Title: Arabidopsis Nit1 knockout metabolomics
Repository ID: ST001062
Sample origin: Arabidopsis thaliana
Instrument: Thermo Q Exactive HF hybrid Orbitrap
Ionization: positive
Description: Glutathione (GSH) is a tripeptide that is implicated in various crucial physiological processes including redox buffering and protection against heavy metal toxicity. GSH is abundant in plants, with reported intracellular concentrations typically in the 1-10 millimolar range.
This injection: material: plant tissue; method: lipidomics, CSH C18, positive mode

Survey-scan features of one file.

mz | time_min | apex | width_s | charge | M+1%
473.4318 | 2.98 | 4.9e5 | 2 | - | -
310.3109 | 2.98 | 5.9e5 | 2 | - | -
141.0005 | 2.99 | 3.5e6 | 45 | - | -
1154.0042 | 2.99 | 2.1e6 | 2 | 3 | 199
214.1055 | 2.99 | 5.5e5 | 7 | - | -
345.3002 | 3.00 | 3.5e6 | 2 | 1 | 23
362.3268 | 3.00 | 2.9e6 | 2 | 1 | 20
163.1330 | 3.00 | 1.6e6 | 21 | 1 | 12
435.2700 | 3.00 | 8.4e5 | 3 | 1 | 20
327.2896 | 3.00 | 8.1e5 | 2 | 1 | 21
711.5754 | 3.00 | 7.1e5 | 2 | 1 | 50
796.5200 | 3.01 | 1.5e6 | 4 | - | -
810.5293 | 3.01 | 1.5e6 | 5 | 1 | 46
802.4813 | 3.01 | 1.2e6 | 4 | 1 | 34
986.6061 | 3.01 | 7.4e5 | 4 | 1 | 56
284.2950 | 3.01 | 6.5e5 | 2 | - | -
991.5613 | 3.01 | 1.1e6 | 4 | 1 | 56
792.5187 | 3.01 | 9.9e5 | 3 | 1 | 47
550.3594 | 3.01 | 7.3e5 | 6 | - | -
555.3146 | 3.01 | 4.9e5 | 6 | - | -
830.4568 | 3.03 | 1.8e6 | 3 | 1 | 43
845.5037 | 3.03 | 1.4e6 | 2 | 1 | 55
815.4922 | 3.03 | 7.1e5 | 2 | 1 | 57
242.1208 | 3.03 | 5.8e5 | 168 | - | -
196.6194 | 3.03 | 4.9e5 | 2 | - | -
801.4775 | 3.04 | 2.5e6 | 4 | - | -
975.5657 | 3.04 | 1.2e6 | 6 | 1 | 57
973.5505 | 3.04 | 1.1e6 | 2 | 1 | 61
715.4041 | 3.04 | 6.8e5 | 2 | 1 | 49
699.4664 | 3.04 | 6.2e5 | 2 | 1 | 40
583.4373 | 3.04 | 8.8e5 | 1 | 1 | 39
131.1625 | 3.04 | 8.5e5 | 18 | - | -
325.2208 | 3.04 | 6.2e5 | 30 | 1 | 8
748.4763 | 3.05 | 6.1e5 | 3 | 1 | 47
510.4372 | 3.06 | 5.6e5 | 2 | - | -
479.3513 | 3.06 | 5.0e5 | 3 | 1 | 38
783.4666 | 3.07 | 4.1e6 | 4 | 1 | 43
181.1224 | 3.07 | 8.4e5 | 3 | 1 | 15
796.5526 | 3.07 | 7.7e5 | 2 | 1 | 34
150.3535 | 3.07 | 6.0e5 | 3 | - | -
778.5106 | 3.07 | 5.9e5 | 4 | 1 | 60
918.6616 | 3.07 | 4.9e5 | 1 | 2 | 119
600.4173 | 3.07 | 3.1e6 | 4 | - | -
796.5156 | 3.07 | 1.7e6 | 3 | 1 | 46
567.4205 | 3.07 | 1.3e6 | 2 | - | -
300.1448 | 3.07 | 1.0e6 | 167 | - | -
1084.2297 | 3.07 | 9.2e5 | 2 | 3 | 134
395.2772 | 3.07 | 6.2e5 | 2 | - | -
467.2797 | 3.07 | 5.9e5 | 2 | 1 | 32
827.4920 | 3.07 | 5.6e5 | 4 | 1 | 51
466.4106 | 3.07 | 5.0e5 | 2 | - | -
311.2372 | 3.08 | 2.2e6 | 2 | 1 | 26
780.5267 | 3.09 | 1.6e6 | 2 | 1 | 55
450.3794 | 3.10 | 1.7e6 | 3 | 1 | 26
599.4101 | 3.10 | 1.2e6 | 4 | - | -
415.3424 | 3.10 | 7.3e5 | 2 | - | -
854.5552 | 3.10 | 5.7e5 | 4 | 1 | 50
433.3530 | 3.10 | 4.9e5 | 2 | - | -
584.4197 | 3.11 | 3.2e6 | 7 | - | -
379.2636 | 3.11 | 2.0e6 | 2 | 1 | 31
363.2687 | 3.11 | 7.2e5 | 2 | 1 | 34
411.3262 | 3.11 | 5.5e5 | 2 | - | -
437.3419 | 3.12 | 2.0e6 | 3 | 1 | 34
441.3940 | 3.13 | 1.3e6 | 2 | - | -
350.2545 | 3.13 | 1.0e6 | 33 | - | -
481.3869 | 3.13 | 8.4e5 | 2 | - | -
440.7889 | 3.13 | 7.2e5 | 3 | 2 | 67
626.4634 | 3.13 | 6.2e5 | 2 | 1 | 46
281.1652 | 3.13 | 6.1e5 | 19 | - | -
308.2076 | 3.13 | 4.9e5 | 84 | - | -
479.2516 | 3.14 | 3.0e6 | 3 | 1 | 21
481.3684 | 3.14 | 3.0e6 | 2 | 1 | 34
754.4663 | 3.14 | 2.9e6 | 2 | 1 | 39
489.2805 | 3.14 | 2.5e6 | 3 | 1 | 26
641.4033 | 3.14 | 2.0e6 | 2 | 1 | 43
567.4206 | 3.14 | 1.9e6 | 2 | 1 | 46
636.4481 | 3.14 | 1.8e6 | 2 | 1 | 33
655.4187 | 3.14 | 1.5e6 | 2 | 1 | 33
788.5444 | 3.14 | 1.2e6 | 2 | 1 | 44
812.5046 | 3.14 | 8.8e5 | 2 | 1 | 46
156.1133 | 3.14 | 8.3e5 | 77 | - | -
483.2634 | 3.14 | 6.1e5 | 3 | 1 | 36
265.2528 | 3.14 | 5.4e5 | 2 | - | -
521.3603 | 3.14 | 5.3e5 | 2 | - | -
708.5184 | 3.15 | 1.2e6 | 2 | 1 | 46
650.4636 | 3.15 | 1.1e6 | 2 | 1 | 46
811.4970 | 3.15 | 8.5e5 | 2 | - | -
405.3192 | 3.15 | 5.4e5 | 2 | - | -
770.5339 | 3.15 | 5.2e5 | 3 | 1 | 58
783.4662 | 3.16 | 3.7e6 | 2 | 1 | 51
778.5094 | 3.16 | 1.0e6 | 2 | 1 | 41
786.5285 | 3.16 | 4.9e5 | 5 | 1 | 45
600.4176 | 3.16 | 3.9e6 | 2 | - | -
437.2668 | 3.16 | 3.9e6 | 3 | 1 | 23
819.5967 | 3.16 | 3.8e6 | 3 | 1 | 52
444.3687 | 3.16 | 3.7e6 | 4 | 1 | 28
826.5602 | 3.16 | 2.9e6 | 2 | 1 | 45
485.3609 | 3.16 | 8.7e5 | 2 | - | -
479.3522 | 3.16 | 8.4e5 | 2 | - | -
1148.6714 | 3.16 | 8.1e5 | 1 | 3 | 197
463.3787 | 3.16 | 5.9e5 | 2 | - | -
826.5210 | 3.18 | 2.1e6 | 2 | 1 | 46
852.5761 | 3.19 | 3.5e6 | 2 | 1 | 50
822.5662 | 3.19 | 1.1e6 | 5 | 1 | 56
803.4934 | 3.19 | 5.1e5 | 2 | - | -
359.3160 | 3.20 | 1.3e6 | 2 | 1 | 20
855.4311 | 3.20 | 5.6e5 | 2 | - | -
341.3056 | 3.20 | 5.5e5 | 2 | - | -
150.3535 | 3.20 | 5.2e5 | 3 | - | -
828.4938 | 3.21 | 2.6e6 | 2 | - | -
985.5724 | 3.21 | 8.5e5 | 2 | 1 | 59
833.4496 | 3.21 | 7.7e5 | 2 | 1 | 48
385.3106 | 3.21 | 7.4e5 | 2 | - | -
666.4714 | 3.21 | 2.9e6 | 2 | 1 | 39
301.1412 | 3.21 | 2.7e6 | 4 | 1 | 14
310.3108 | 3.21 | 2.6e6 | 3 | 1 | 21
413.2666 | 3.21 | 1.7e6 | 4 | 1 | 26
787.4927 | 3.21 | 1.2e6 | 4 | 1 | 39
436.3424 | 3.21 | 1.0e6 | 4 | - | -
688.4537 | 3.21 | 9.5e5 | 2 | - | -
781.5288 | 3.21 | 6.8e5 | 3 | - | -
796.5497 | 3.22 | 4.0e6 | 4 | 1 | 50
722.4763 | 3.22 | 6.5e5 | 2 | 1 | 40
425.3784 | 3.22 | 6.4e5 | 3 | 1 | 32
754.4665 | 3.22 | 5.8e5 | 3 | 1 | 44
441.7968 | 3.23 | 1.5e6 | 3 | 2 | 54
433.7992 | 3.23 | 8.5e5 | 4 | 2 | 66
818.5291 | 3.23 | 6.5e5 | 3 | 1 | 47
410.7782 | 3.23 | 5.7e5 | 5 | 1 | 42
848.5810 | 3.24 | 3.9e6 | 4 | 1 | 50
830.5551 | 3.24 | 2.8e6 | 2 | 1 | 50
806.4566 | 3.24 | 1.8e6 | 2 | 1 | 47
975.5656 | 3.24 | 1.1e6 | 2 | 1 | 48
922.5794 | 3.24 | 1.1e6 | 2 | 1 | 64
366.2643 | 3.24 | 8.1e5 | 16 | 1 | 25
481.3675 | 3.24 | 5.8e5 | 3 | - | -
441.3733 | 3.24 | 5.5e5 | 3 | 1 | 32
834.5263 | 3.24 | 5.0e5 | 3 | 1 | 58
783.4666 | 3.24 | 3.2e6 | 2 | - | -
812.5444 | 3.24 | 2.8e6 | 3 | 1 | 40
181.1224 | 3.24 | 1.8e6 | 2 | - | -
814.5178 | 3.24 | 1.7e6 | 5 | 1 | 36
820.5498 | 3.24 | 1.4e6 | 5 | 1 | 48
190.6195 | 3.24 | 1.0e6 | 2 | - | -
778.5100 | 3.24 | 9.0e5 | 2 | 1 | 37
819.4436 | 3.24 | 7.7e5 | 2 | - | -
190.6251 | 3.24 | 6.8e5 | 2 | - | -
527.3378 | 3.24 | 6.7e5 | 3 | 1 | 41
786.5280 | 3.24 | 5.1e5 | 2 | 1 | 38
407.3675 | 3.24 | 5.0e5 | 5 | - | -
829.5085 | 3.25 | 2.3e6 | 3 | 1 | 46
810.5286 | 3.25 | 2.0e6 | 3 | 1 | 36
842.5628 | 3.25 | 9.2e5 | 2 | 1 | 55
847.5197 | 3.25 | 9.0e5 | 2 | 1 | 55
214.1017 | 3.26 | 1.1e6 | 28 | - | -
160.0230 | 3.26 | 5.4e5 | 18 | - | -
397.2717 | 3.27 | 4.8e6 | 2 | 1 | 28
794.5340 | 3.27 | 2.2e6 | 5 | 1 | 54
489.3133 | 3.27 | 1.5e6 | 2 | 1 | 31
365.3237 | 3.27 | 1.1e6 | 3 | - | -
495.3800 | 3.27 | 6.7e5 | 2 | - | -
249.2579 | 3.27 | 6.3e5 | 2 | - | -
140.0683 | 3.27 | 5.1e5 | 5 | - | -
267.2685 | 3.27 | 5.2e6 | 2 | 1 | 22
806.5345 | 3.27 | 4.4e6 | 3 | 1 | 46
600.4176 | 3.27 | 4.1e6 | 2 | - | -
780.5256 | 3.27 | 3.2e6 | 2 | 1 | 47
611.4677 | 3.27 | 3.0e6 | 3 | 1 | 51
808.5586 | 3.27 | 2.9e6 | 3 | 1 | 54
682.4668 | 3.27 | 2.6e6 | 1 | 1 | 29
285.2791 | 3.27 | 1.7e6 | 2 | - | -
557.4434 | 3.27 | 1.7e6 | 2 | 2 | 77
773.5197 | 3.27 | 1.7e6 | 3 | 1 | 50
736.5978 | 3.27 | 1.0e6 | 2 | 2 | 87
413.3416 | 3.27 | 1.0e6 | 2 | - | -
236.0739 | 3.27 | 8.5e5 | 33 | - | -
233.1123 | 3.27 | 5.5e5 | 8 | - | -
791.5512 | 3.27 | 5.3e5 | 2 | 1 | 28
589.4104 | 3.28 | 2.0e6 | 2 | 1 | 43
232.1198 | 3.28 | 1.3e6 | 53 | - | -
772.5125 | 3.28 | 9.5e5 | 2 | - | -
788.5082 | 3.29 | 4.0e6 | 2 | 1 | 48
776.5086 | 3.29 | 1.4e6 | 2 | 1 | 37
790.5596 | 3.29 | 6.8e5 | 3 | - | -
420.7737 | 3.29 | 6.5e5 | 4 | 2 | 38
813.5129 | 3.29 | 3.4e6 | 5 | - | -
736.4926 | 3.29 | 2.7e6 | 2 | 1 | 45
629.4030 | 3.29 | 8.5e5 | 5 | 1 | 45
758.4729 | 3.29 | 7.8e5 | 3 | 1 | 60
420.2902 | 3.29 | 5.9e5 | 2 | - | -
412.7759 | 3.29 | 5.2e5 | 3 | - | -
744.5178 | 3.29 | 5.0e5 | 2 | - | -
798.5654 | 3.30 | 1.4e6 | 2 | 1 | 40
449.2857 | 3.30 | 8.2e5 | 2 | - | -
336.3264 | 3.30 | 7.1e5 | 2 | 1 | 24
811.4977 | 3.31 | 5.0e6 | 2 | 1 | 48
567.4205 | 3.31 | 2.0e6 | 2 | 1 | 56
856.5713 | 3.31 | 1.0e6 | 4 | 1 | 53
262.2531 | 3.31 | 8.9e5 | 2 | - | -
817.4720 | 3.31 | 1.2e6 | 6 | 1 | 48
